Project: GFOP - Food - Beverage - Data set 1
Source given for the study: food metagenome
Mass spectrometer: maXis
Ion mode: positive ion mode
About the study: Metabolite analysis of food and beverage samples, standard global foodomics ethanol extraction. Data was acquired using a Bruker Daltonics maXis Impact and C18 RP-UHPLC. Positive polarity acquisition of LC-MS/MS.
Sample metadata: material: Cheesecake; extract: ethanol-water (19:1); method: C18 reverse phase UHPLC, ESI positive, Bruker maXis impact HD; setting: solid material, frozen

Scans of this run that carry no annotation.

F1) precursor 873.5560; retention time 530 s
(873.5542 100),
(309.2786 3),
(310.2842 2),
(184.0715 1),
(311.2852 1),
(133.0853 1)

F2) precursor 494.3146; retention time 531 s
(494.3147 100),
(309.2795 31),
(310.2844 7),
(491.8083 4),
(492.3116 3),
(491.3109 3),
(265.2571 2),
(133.0872 2),
(121.1006 2),
(89.0599 2),
(242.2842 1),
(492.8090 1),
(393.2003 1),
(251.0771 1),
(174.0691 1),
(349.1832 1),
(177.1185 1),
(97.1016 1)

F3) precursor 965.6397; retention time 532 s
(965.6395 100),
(309.2791 8),
(310.2818 8),
(962.6110 3),
(961.6234 3),
(961.6865 2),
(311.2866 2),
(963.6006 1),
(133.0862 1),
(829.5384 1),
(830.5394 1),
(306.2781 1)

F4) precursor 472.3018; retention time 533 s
(472.3007 100),
(309.2818 39),
(469.2948 17),
(161.0649 9),
(310.2859 7),
(277.0989 7),
(251.0812 5),
(218.1017 5),
(196.0864 5)

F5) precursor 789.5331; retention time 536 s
(789.5337 100),
(184.0737 18),
(309.2791 3),
(310.2830 3),
(185.0770 1),
(311.2889 1),
(786.5925 1)

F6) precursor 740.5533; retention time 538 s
(309.2797 100),
(310.2831 21),
(133.0864 7),
(184.0721 6),
(306.2808 5),
(603.5342 5),
(89.0601 4),
(311.2854 3),
(308.2989 3),
(740.5497 2),
(353.3024 2),
(599.5001 2),
(441.3572 1),
(365.1325 1),
(309.2002 1),
(601.5114 1),
(723.5244 1),
(307.2760 1)

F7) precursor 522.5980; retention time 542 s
(522.5972 100),
(270.3172 2),
(184.0710 2)

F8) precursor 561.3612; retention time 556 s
(561.3626 100),
(311.2979 16),
(312.2994 8),
(309.2787 5)

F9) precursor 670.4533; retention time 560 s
(670.4565 100),
(622.0345 17),
(184.0755 11),
(575.5020 9),
(157.1045 6),
(216.1210 5)

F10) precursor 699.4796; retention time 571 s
(699.4776 100),
(184.0728 9),
(599.5098 5),
(601.5258 4),
(600.5055 4)

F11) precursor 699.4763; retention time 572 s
(699.4758 100),
(184.0760 11),
(301.1024 7),
(600.4916 6),
(599.5026 5),
(601.5158 5),
(697.4727 4),
(339.2889 4)

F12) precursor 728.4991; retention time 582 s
(728.4957 100),
(184.0736 10),
(563.3750 4),
(117.0944 4),
(389.2549 4),
(505.3422 3)

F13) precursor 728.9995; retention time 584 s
(728.9986 100),
(727.4969 10),
(337.1073 5),
(184.0734 5),
(117.0880 5)

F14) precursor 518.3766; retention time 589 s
(361.1931 100),
(473.3179 36),
(417.2592 36),
(362.1991 29),
(305.1360 18),
(270.3163 15),
(474.3157 11),
(418.2489 11)

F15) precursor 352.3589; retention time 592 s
(352.3590 100),
(100.0758 18),
(83.0709 5)

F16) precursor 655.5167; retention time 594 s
(530.4937 100),
(512.4832 47),
(531.4964 34),
(334.3076 22),
(513.4832 20),
(274.2550 18),
(257.2240 15),
(109.1000 11),
(256.2622 10),
(337.1083 9),
(637.5082 7),
(532.4894 6),
(236.2361 6),
(95.0854 5),
(179.1807 5),
(224.2383 5),
(184.0753 5),
(275.2556 5)

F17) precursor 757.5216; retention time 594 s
(184.0736 100),
(757.5175 87),
(185.0772 5),
(755.4745 5),
(389.2526 4),
(447.2995 3),
(157.1016 2),
(448.2921 2),
(175.1296 2),
(117.0942 2),
(233.1775 2),
(125.0020 2),
(601.5237 2),
(679.4601 2)

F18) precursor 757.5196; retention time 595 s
(757.5182 100),
(184.0738 95),
(185.0774 5),
(447.2933 3),
(117.0889 3),
(389.2496 3),
(514.4604 2),
(563.3717 2),
(124.9998 2),
(621.4334 2),
(755.4576 2),
(737.4991 2),
(601.5321 2)

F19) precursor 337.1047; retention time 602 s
(88.0762 100),
(184.0735 30),
(337.1062 25),
(236.2382 10),
(256.2705 9),
(264.2714 9),
(109.1008 8)

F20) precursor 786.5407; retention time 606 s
(184.0739 100),
(786.5393 79),
(185.0774 6),
(505.3383 3),
(563.3718 2),
(737.5012 2),
(125.0008 2),
(621.4120 2),
(389.2464 2),
(447.2988 2),
(117.0904 2),
(175.1279 2),
(157.1055 1),
(86.0980 1),
(605.5568 1),
(606.5526 1)

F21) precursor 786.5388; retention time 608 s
(184.0741 100),
(786.5394 90),
(185.0758 6),
(447.2944 4),
(389.2528 3),
(505.3390 3),
(679.4611 2),
(737.5111 2),
(115.0748 2),
(124.9999 2),
(175.1288 2),
(621.4281 2),
(603.5370 2),
(186.1234 2),
(117.0910 2),
(157.1063 2),
(186.0746 1),
(331.2106 1)

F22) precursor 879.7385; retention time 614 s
(879.7425 100),
(599.5030 29),
(184.0738 22),
(600.5029 12),
(601.5146 9),
(597.4857 9),
(877.7300 8),
(337.2760 6),
(617.5003 6),
(263.2314 5),
(876.7136 5),
(602.5287 4),
(243.2120 4),
(618.5159 4),
(617.4474 4)

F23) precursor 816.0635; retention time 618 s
(816.0612 100),
(184.0738 20),
(814.5536 11),
(337.1058 7),
(621.4168 5),
(737.5032 4),
(175.1321 4),
(505.3322 3),
(340.3585 3),
(447.2975 3),
(117.0899 3),
(338.1055 3),
(389.2517 3),
(186.1250 2),
(390.2523 2),
(796.5436 2),
(564.3808 2),
(215.1462 2)

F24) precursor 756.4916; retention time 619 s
(756.4915 100),
(184.0735 67),
(337.1100 5),
(617.5106 5),
(164.0137 5)

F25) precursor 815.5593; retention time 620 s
(815.5618 100),
(184.0739 10),
(505.3342 5),
(621.4205 4),
(447.2945 3),
(679.4504 3),
(389.2506 3),
(186.1239 3),
(563.3710 3),
(117.0912 3),
(175.1319 2),
(215.1461 2),
(157.1209 2),
(337.1054 2),
(737.5027 1),
(157.1050 1),
(795.5331 1),
(185.0767 1)

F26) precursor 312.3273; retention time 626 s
(312.3268 100),
(294.3144 15),
(84.0812 7),
(149.0616 4)

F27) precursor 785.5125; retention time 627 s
(785.5118 100),
(184.0744 81),
(475.2889 6),
(533.3271 5),
(186.0777 5),
(591.3723 4),
(417.2509 4),
(762.5061 4),
(783.4993 3),
(185.0756 3)

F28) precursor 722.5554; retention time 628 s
(722.5550 100),
(184.0748 2),
(685.4393 1),
(585.5048 1)

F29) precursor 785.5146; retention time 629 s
(184.0734 100),
(785.5165 84),
(605.5499 4),
(417.2444 4),
(99.0763 4),
(783.5198 4)

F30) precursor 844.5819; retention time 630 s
(844.5814 100),
(447.2922 4),
(563.3857 4),
(505.3338 4),
(737.5078 3),
(186.1241 3),
(679.4563 3),
(621.4187 3),
(389.2549 3),
(506.3396 2),
(115.0734 2),
(157.1033 2),
(175.1322 2),
(622.4302 2),
(233.1737 2),
(117.0915 2),
(677.4498 2),
(97.0691 2)

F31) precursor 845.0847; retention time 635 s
(845.0829 100),
(843.5768 10),
(843.5143 8),
(563.3727 7),
(505.3400 6),
(175.1339 5),
(679.4506 5),
(389.2514 4),
(184.0741 3),
(186.1281 3)

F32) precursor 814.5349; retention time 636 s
(814.5345 100),
(184.0763 10),
(200.1218 5),
(707.4523 5),
(533.3310 5),
(765.5087 5),
(649.4097 5),
(417.2457 4),
(591.3713 4),
(475.2816 4),
(229.1423 3),
(534.3300 3),
(157.1185 3),
(812.0582 3)

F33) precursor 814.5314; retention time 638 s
(814.5332 100),
(184.0738 19),
(200.1234 10),
(475.2893 6),
(87.0416 5),
(765.4940 5),
(533.3444 4),
(707.4602 4)

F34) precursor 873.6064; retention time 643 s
(873.5995 100),
(599.5065 6),
(563.3738 6),
(621.4136 5),
(117.0908 5),
(186.1274 4),
(467.4149 4),
(337.1713 4),
(795.5516 3),
(389.2483 3),
(679.4733 3),
(601.5148 3),
(447.2931 3),
(871.7442 3),
(184.0710 3),
(175.1324 2),
(313.2046 2),
(737.4981 2)

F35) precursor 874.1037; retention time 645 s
(874.1047 100),
(872.5945 11),
(447.2967 7),
(505.3320 5),
(389.2527 5),
(621.4138 5),
(679.4603 4),
(600.5076 4),
(175.1314 4),
(871.7357 4),
(575.5035 4),
(599.4990 4),
(186.1204 3),
(215.1464 3),
(337.1703 3),
(233.1766 3),
(313.1969 2),
(738.5043 2)

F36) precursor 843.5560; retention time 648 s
(843.5545 100),
(417.2525 9),
(475.2879 6),
(599.5115 4),
(157.1213 4),
(184.0732 4),
(99.0803 4)

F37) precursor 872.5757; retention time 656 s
(872.5772 100),
(599.5018 9),
(869.7189 6),
(475.2877 6),
(200.1223 5),
(870.0916 5),
(591.3710 5),
(649.4116 5),
(157.1218 4),
(337.1703 4),
(467.4141 4),
(600.5156 3),
(87.0447 3),
(765.4883 3),
(824.5373 3),
(577.5151 3),
(575.4985 3),
(870.5972 3)

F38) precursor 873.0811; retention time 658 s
(873.0784 100),
(870.7302 10),
(599.5041 9),
(337.1667 9),
(87.0440 8),
(869.7166 7),
(708.4716 6),
(765.5029 6),
(417.2403 6),
(600.5062 5),
(823.5418 5),
(575.5032 5),
(475.2921 5),
(533.3312 5),
(649.4088 5),
(99.0807 4),
(339.1656 4)

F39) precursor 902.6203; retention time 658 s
(902.6235 100),
(505.3380 6),
(621.4210 6),
(563.3829 5),
(233.1705 5),
(795.5391 4),
(853.5886 4),
(175.1315 4),
(117.0920 3),
(506.3349 3),
(157.1081 3),
(389.2475 3),
(737.5000 3),
(99.0794 3),
(601.5107 3),
(680.4603 3),
(679.4372 2),
(186.1234 2)

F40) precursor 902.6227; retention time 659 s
(902.6245 100),
(621.4224 6),
(737.4969 5),
(563.3762 5),
(505.3348 4),
(175.1315 4),
(244.1638 4),
(679.4677 4),
(447.2968 4),
(562.5531 4),
(186.1221 3),
(795.5443 3),
(117.0876 2),
(331.2152 2),
(900.6320 2),
(157.1174 2),
(273.1847 2),
(389.2524 2)

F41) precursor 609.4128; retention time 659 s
(609.4139 100),
(607.4025 12),
(389.2563 8)

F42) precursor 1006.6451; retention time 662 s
(1006.6392 100),
(309.2803 29),
(307.2669 18),
(310.2833 9),
(308.2690 8),
(177.1157 6),
(306.2789 6),
(927.6049 5),
(918.5903 5),
(600.5062 4)

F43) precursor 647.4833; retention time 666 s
(647.4846 100),
(645.4775 25),
(293.2094 14),
(355.2844 8),
(321.2422 8),
(503.3665 6),
(475.3332 5),
(447.3098 5),
(449.3255 5)

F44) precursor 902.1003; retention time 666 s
(902.0984 100),
(649.4171 9),
(533.3334 6),
(475.2904 5),
(765.4960 4),
(899.6232 4),
(99.0833 4),
(309.2841 4),
(707.4527 4),
(287.1849 4),
(591.3493 3),
(881.5711 3),
(823.5324 3),
(534.3271 3),
(87.0444 3),
(417.2498 2),
(708.4521 2),
(878.5886 2)

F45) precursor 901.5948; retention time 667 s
(901.5954 100),
(707.4601 8),
(591.3737 6),
(475.2892 6),
(157.1233 5),
(200.1241 4),
(765.4886 4),
(417.2468 4),
(87.0442 4),
(649.4112 4),
(203.1290 4),
(897.5717 3),
(899.1067 3),
(899.6193 3),
(898.0880 3),
(592.3755 3),
(823.5397 3),
(766.4992 3)

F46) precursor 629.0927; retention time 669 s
(629.0938 100),
(355.2834 14),
(389.2499 7),
(521.4587 7),
(327.2559 6),
(381.2989 5),
(351.2228 5),
(438.2927 4),
(522.4603 4),
(380.2464 4),
(563.3729 4),
(383.3116 4),
(505.3394 3),
(381.2462 3),
(467.8084 3)

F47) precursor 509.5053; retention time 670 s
(282.2812 100),
(254.2484 97),
(271.2755 22),
(283.2812 19),
(255.2540 19),
(299.3082 15),
(281.2942 14),
(253.2634 13),
(226.2180 10),
(507.3268 10),
(509.5085 8),
(310.3108 6),
(300.3144 5),
(272.2753 4),
(284.2860 4)

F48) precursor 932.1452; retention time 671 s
(932.1460 100),
(930.6179 10),
(337.1727 6),
(175.1342 4),
(599.5102 4),
(852.5469 4),
(621.4180 4),
(447.2959 4),
(505.3380 3),
(563.3800 3),
(853.0574 3),
(853.5792 3),
(929.6644 3),
(157.1207 3),
(600.5043 2),
(99.0819 2),
(679.4507 2),
(233.1730 2)

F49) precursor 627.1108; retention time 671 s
(624.0326 100),
(625.0361 17),
(355.2875 17),
(624.3768 11),
(521.4556 11),
(623.0314 9),
(542.0083 9),
(621.4221 8),
(327.2504 7),
(409.2702 7),
(563.3795 6),
(389.2519 6),
(554.3740 6),
(175.1377 5),
(157.1011 5),
(522.4676 5),
(625.4035 5),
(541.0061 5)

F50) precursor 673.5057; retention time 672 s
(673.5027 100),
(671.4891 17),
(293.2088 8),
(585.4534 6),
(355.2903 5),
(587.4634 5),
(586.4618 4),
(319.2311 4),
(353.2711 4),
(184.0712 3),
(321.2284 3)

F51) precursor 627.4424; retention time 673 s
(624.0306 100),
(625.0397 26),
(353.2721 16),
(380.2468 15),
(563.3760 13),
(505.3402 12),
(355.2834 12),
(327.2557 11),
(383.3122 11),
(542.0128 10),
(625.4102 10),
(438.2949 10),
(624.3846 9),
(175.1340 9),
(467.3049 9),
(409.2722 8),
(474.3167 8),
(621.4161 8)

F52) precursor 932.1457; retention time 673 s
(932.1448 100),
(930.6226 33),
(852.5516 4),
(597.4827 4),
(599.5062 4),
(853.0576 4),
(679.4561 4),
(737.4974 3),
(621.4205 3),
(929.6641 3),
(175.1364 3),
(911.6191 3),
(337.1702 3),
(339.1531 2),
(875.7064 2),
(533.3183 2),
(447.2966 2),
(505.3352 2)

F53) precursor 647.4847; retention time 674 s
(647.4873 100),
(608.4226 17),
(321.2435 9),
(559.4349 9),
(355.2834 8),
(265.1776 7),
(293.2089 6),
(327.2530 6),
(561.4466 5),
(609.4200 5),
(391.2422 4),
(383.3165 4),
(539.4708 3),
(419.2705 3),
(323.2562 3),
(328.2552 3),
(447.3167 3),
(295.2235 3)

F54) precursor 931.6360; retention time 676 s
(931.6286 100),
(765.5063 6),
(928.1458 5),
(475.2914 5),
(157.1249 4),
(533.3286 4),
(929.1478 4),
(881.5850 4),
(591.3686 4),
(823.5464 4),
(928.6134 4),
(679.4540 3),
(929.6476 3),
(853.5911 3),
(233.1770 3)

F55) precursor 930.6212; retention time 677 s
(930.6183 100),
(475.2840 6),
(928.1381 5),
(533.3341 5),
(417.2440 5),
(175.1356 4),
(928.6611 4),
(200.1200 4),
(591.3689 4),
(707.4507 4),
(157.1209 4),
(823.5339 3),
(928.6102 3),
(359.2090 3),
(824.5397 3),
(599.5005 2),
(881.5601 2),
(87.0441 2)

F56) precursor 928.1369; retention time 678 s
(99.0822 100),
(87.0441 83),
(765.4997 82),
(707.4528 81),
(417.2485 68),
(117.0918 68),
(649.4019 64),
(157.1213 60),
(823.5291 57),
(928.1330 56),
(533.3267 49),
(621.4193 48),
(271.1900 47),
(591.3813 44),
(475.2920 44),
(647.3952 44),
(650.4153 41)

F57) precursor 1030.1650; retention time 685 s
(1030.1643 100),
(309.2797 33),
(310.2838 8),
(950.6133 6),
(1027.1826 4),
(951.1258 4),
(1027.6893 3),
(951.6142 3),
(942.6139 3),
(133.0840 3),
(1028.1820 2),
(283.2675 2),
(265.2563 2),
(1028.6613 2),
(994.6339 2),
(995.1646 2),
(942.1391 1),
(1019.1766 1)

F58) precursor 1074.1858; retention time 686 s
(1074.1874 100),
(309.2816 42),
(995.1447 12),
(986.6368 10),
(310.2831 10),
(986.1372 9),
(994.6441 9),
(987.1379 6),
(995.6422 6),
(1071.7133 4),
(985.6400 4),
(177.1130 3),
(283.2741 3),
(987.6537 3),
(1072.2019 2),
(1008.1471 2),
(1062.6992 2),
(1071.1868 2)

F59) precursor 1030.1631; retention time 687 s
(1030.1626 100),
(309.2800 32),
(310.2838 7),
(950.6154 5),
(951.1217 4),
(951.6199 3),
(942.1030 3),
(1027.6841 2),
(942.6063 2),
(283.2649 2),
(133.0858 2),
(1028.1880 2),
(1027.1954 2),
(569.3133 2),
(943.1098 1),
(284.2682 1),
(745.5037 1),
(952.1304 1)

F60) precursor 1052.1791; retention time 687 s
(1052.1781 100),
(309.2805 36),
(964.1208 6),
(972.6282 6),
(310.2849 6),
(964.6279 6),
(973.1335 5),
(973.6262 4),
(133.0864 3),
(965.1353 3),
(1049.1952 2),
(1050.2128 2),
(1049.6698 2),
(441.3610 2),
(1008.1539 2),
(349.1838 2),
(986.1269 2),
(965.6349 2)

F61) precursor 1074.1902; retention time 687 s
(1074.1892 100),
(309.2794 29),
(986.1420 13),
(986.6403 12),
(310.2820 9),
(995.1402 9),
(994.6436 7),
(985.6349 7),
(987.1346 7),
(995.6339 4),
(1008.1530 4),
(1007.6414 4),
(1071.7057 4),
(133.0853 3),
(1071.2003 3),
(987.6401 3),
(569.3141 3),
(1008.6521 2)

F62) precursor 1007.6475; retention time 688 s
(1007.6486 100),
(309.2801 35),
(310.2813 7),
(928.6009 4),
(1005.6789 3),
(929.0925 3),
(920.0891 3),
(1005.1650 3),
(133.0856 2),
(177.1142 2),
(311.2838 2),
(920.6079 2),
(525.2876 1),
(997.1692 1),
(287.1450 1),
(569.4094 1),
(657.4416 1),
(335.2950 1)

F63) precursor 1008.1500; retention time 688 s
(1008.1487 100),
(309.2790 26),
(310.2819 8),
(133.0869 5),
(929.1079 3),
(283.2662 2),
(929.6042 2),
(1005.1727 2),
(311.2860 2),
(1006.1711 2),
(928.6013 2),
(1005.6659 1),
(89.0625 1),
(177.1118 1),
(920.0921 1),
(921.0978 1),
(393.2092 1),
(525.2829 1)

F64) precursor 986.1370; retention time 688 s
(986.1372 100),
(309.2797 30),
(310.2827 7),
(983.1657 2),
(984.1650 2),
(283.2653 2),
(907.0951 2),
(951.1182 2),
(133.0873 2),
(906.6065 2),
(983.6635 2),
(177.1134 2),
(907.5873 1),
(393.2129 1),
(97.1031 1),
(569.3137 1),
(525.3804 1),
(311.2856 1)

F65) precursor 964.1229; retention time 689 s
(964.1236 100),
(960.6530 31),
(309.2804 29),
(961.1587 27),
(961.6604 16),
(960.1400 16),
(962.1683 10),
(310.2825 5),
(133.0876 2),
(283.2646 2),
(265.2543 1),
(335.2961 1),
(701.4839 1),
(928.6047 1),
(960.8387 1),
(962.5974 1),
(959.6356 1),
(885.0650 1)

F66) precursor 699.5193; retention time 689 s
(699.5181 100),
(317.2090 15),
(291.1919 10),
(611.4583 9),
(383.3147 7),
(697.4681 6),
(697.1328 5),
(443.2871 5),
(419.2802 4),
(319.2183 4)

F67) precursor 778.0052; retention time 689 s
(778.0028 100),
(309.2809 30),
(310.2827 11),
(307.2619 11),
(723.7772 11),
(776.4822 6),
(775.5320 5),
(753.1340 5),
(308.2664 5),
(723.4533 4),
(753.4707 4)

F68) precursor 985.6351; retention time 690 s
(985.6360 100),
(309.2799 30),
(310.2830 5),
(983.6648 3),
(133.0851 2),
(906.5820 2),
(898.0732 2),
(481.2596 2),
(983.1634 2),
(907.0813 2),
(897.5842 1),
(898.5829 1),
(89.0604 1),
(265.2511 1),
(525.2875 1),
(974.6221 1),
(311.2825 1),
(177.1142 1)

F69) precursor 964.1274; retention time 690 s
(964.1232 100),
(309.2797 28),
(960.6544 18),
(961.1583 14),
(960.1409 9),
(310.2846 7),
(961.6605 7),
(962.1676 5),
(133.0860 2),
(265.2519 2),
(885.0730 1),
(884.5699 1),
(898.0880 1),
(283.2642 1),
(928.5954 1),
(177.1159 1),
(942.0945 1),
(525.2855 1)

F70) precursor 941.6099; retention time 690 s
(941.6091 100),
(309.2796 29),
(310.2822 7),
(939.1302 2),
(939.6403 2),
(133.0824 2),
(283.2639 1),
(265.2516 1),
(121.1025 1),
(309.2214 1),
(247.2422 1),
(305.1590 1),
(481.2605 1),
(771.6288 1),
(907.5845 1),
(115.0761 1),
(906.5822 1),
(525.2838 1)

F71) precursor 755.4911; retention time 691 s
(755.4915 100),
(753.1384 18),
(752.8086 14),
(309.2816 11),
(753.4756 10),
(753.8105 7),
(307.2619 5),
(753.5386 5),
(307.2356 4),
(587.4590 3),
(753.0148 2)

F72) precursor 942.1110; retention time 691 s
(942.1106 100),
(309.2799 26),
(310.2795 6),
(939.6317 2),
(133.0863 2),
(862.5678 1),
(265.2556 1),
(771.6475 1),
(287.1524 1),
(940.1407 1),
(569.3199 1),
(919.6178 1),
(907.1298 1),
(349.1898 1),
(311.2843 1),
(177.1119 1),
(907.0869 1),
(938.1166 1)

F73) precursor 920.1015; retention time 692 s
(920.0970 100),
(309.2795 25),
(310.2849 4),
(265.2513 2),
(884.5797 1),
(481.2709 1),
(309.2238 1),
(437.2389 1),
(311.2891 1),
(133.0854 1),
(525.3793 1),
(917.7954 1)

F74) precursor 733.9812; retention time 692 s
(733.9778 100),
(309.2788 13),
(563.4273 9),
(307.2612 6),
(310.2849 5),
(564.4369 3)
